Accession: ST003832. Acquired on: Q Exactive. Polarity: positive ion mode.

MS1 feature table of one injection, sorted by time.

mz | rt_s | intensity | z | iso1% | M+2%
340.104 | 213 | 1.2e5 | - | - | -
272.077 | 213 | 6.6e4 | - | - | -
371.315 | 213 | 6.1e4 | - | - | -
176.092 | 214 | 2.1e5 | - | - | -
180.077 | 214 | 1.9e5 | - | - | -
461.358 | 214 | 1.1e5 | - | - | -
111.055 | 214 | 9.5e4 | - | - | -
269.074 | 214 | 9.0e4 | - | - | -
258.108 | 214 | 8.9e4 | - | - | -
280.136 | 214 | 6.4e4 | - | - | -
215.066 | 216 | 2.7e5 | - | - | -
392.129 | 216 | 1.4e5 | - | - | -
343.063 | 216 | 6.8e4 | - | - | -
276.071 | 216 | 6.2e4 | - | - | -
231.097 | 217 | 3.5e5 | - | - | -
150.076 | 217 | 1.8e5 | - | - | -
212.149 | 217 | 7.7e4 | - | - | -
273.119 | 217 | 7.6e4 | - | - | -
90.091 | 217 | 7.3e4 | - | - | -
197.056 | 219 | 2.0e5 | - | - | -
213.087 | 219 | 1.3e5 | - | - | -
686.192 | 219 | 9.9e4 | - | - | -
488.178 | 219 | 7.6e4 | - | - | -
155.045 | 220 | 5.0e5 | - | - | -
515.079 | 220 | 1.7e5 | - | - | -
337.129 | 220 | 1.4e5 | - | - | -
230.066 | 220 | 1.1e5 | - | - | -
523.084 | 220 | 9.5e4 | - | - | -
278.087 | 220 | 8.8e4 | - | - | -
100.076 | 220 | 7.6e4 | - | - | -
415.211 | 220 | 5.8e4 | - | - | -
338.125 | 222 | 5.6e5 | 1 | 14 | -
664.209 | 222 | 1.3e5 | - | - | -
172.080 | 222 | 9.7e4 | - | - | -
156.066 | 222 | 9.0e4 | - | - | -
442.099 | 222 | 5.7e4 | - | - | -
393.131 | 223 | 1.3e5 | - | - | -
473.139 | 223 | 5.7e4 | - | - | -
180.153 | 225 | 1.5e5 | - | - | -
569.162 | 225 | 8.6e4 | - | - | -
249.071 | 225 | 8.3e4 | - | - | -
241.154 | 225 | 8.0e4 | - | - | -
646.180 | 225 | 7.9e4 | - | - | -
856.582 | 225 | 7.6e4 | - | - | -
116.143 | 225 | 7.5e4 | - | - | -
632.183 | 226 | 2.4e5 | 1 | 38 | -
792.555 | 226 | 9.4e4 | - | - | -
190.050 | 226 | 7.4e4 | - | - | -
248.076 | 226 | 6.2e4 | - | - | -
366.120 | 228 | 2.3e5 | - | - | -
356.135 | 228 | 1.2e5 | - | - | -
250.092 | 228 | 8.8e4 | - | - | -
99.055 | 228 | 6.4e4 | - | - | -
180.095 | 229 | 4.0e5 | - | - | -
180.093 | 229 | 3.0e5 | - | - | -
180.100 | 229 | 8.9e4 | - | - | -
749.620 | 229 | 7.0e4 | - | - | -
215.103 | 231 | 3.5e5 | - | - | -
139.087 | 231 | 1.9e5 | - | - | -
87.399 | 231 | 1.4e5 | - | - | -
74.060 | 231 | 1.2e5 | - | - | -
226.118 | 231 | 1.1e5 | - | - | -
394.114 | 231 | 1.1e5 | - | - | -
200.092 | 231 | 8.7e4 | - | - | -
544.169 | 231 | 8.5e4 | - | - | -
672.177 | 231 | 7.8e4 | - | - | -
185.105 | 231 | 6.8e4 | - | - | -
72.044 | 232 | 2.7e5 | - | - | -
220.081 | 232 | 1.8e5 | - | - | -
496.128 | 234 | 9.6e4 | - | - | -
650.193 | 235 | 2.1e5 | - | - | -
420.094 | 235 | 2.1e5 | - | - | -
284.060 | 235 | 1.9e5 | - | - | -
158.094 | 235 | 1.1e5 | - | - | -
180.074 | 235 | 1.0e5 | - | - | -
126.055 | 235 | 9.1e4 | - | - | -
368.135 | 235 | 8.9e4 | - | - | -
631.186 | 235 | 8.5e4 | - | - | -
217.107 | 235 | 7.1e4 | - | - | -
625.152 | 235 | 7.0e4 | - | - | -
721.141 | 235 | 6.9e4 | - | - | -
180.078 | 237 | 4.0e5 | - | - | -
136.062 | 237 | 3.2e5 | - | - | -
180.097 | 237 | 1.5e5 | - | - | -
771.569 | 237 | 9.6e4 | - | - | -
343.077 | 237 | 9.1e4 | - | - | -
208.154 | 237 | 7.6e4 | - | - | -
203.066 | 237 | 7.5e4 | - | - | -
181.084 | 238 | 2.3e5 | - | - | -
627.533 | 238 | 9.1e4 | - | - | -
143.087 | 240 | 1.2e5 | - | - | -
138.056 | 240 | 1.1e5 | - | - | -
778.572 | 240 | 9.0e4 | - | - | -
287.087 | 241 | 1.9e5 | - | - | -
675.188 | 241 | 1.8e5 | - | - | -
180.150 | 241 | 1.7e5 | - | - | -
214.119 | 241 | 1.4e5 | - | - | -
144.079 | 241 | 1.1e5 | - | - | -
216.098 | 241 | 9.8e4 | - | - | -
204.050 | 241 | 9.3e4 | - | - | -
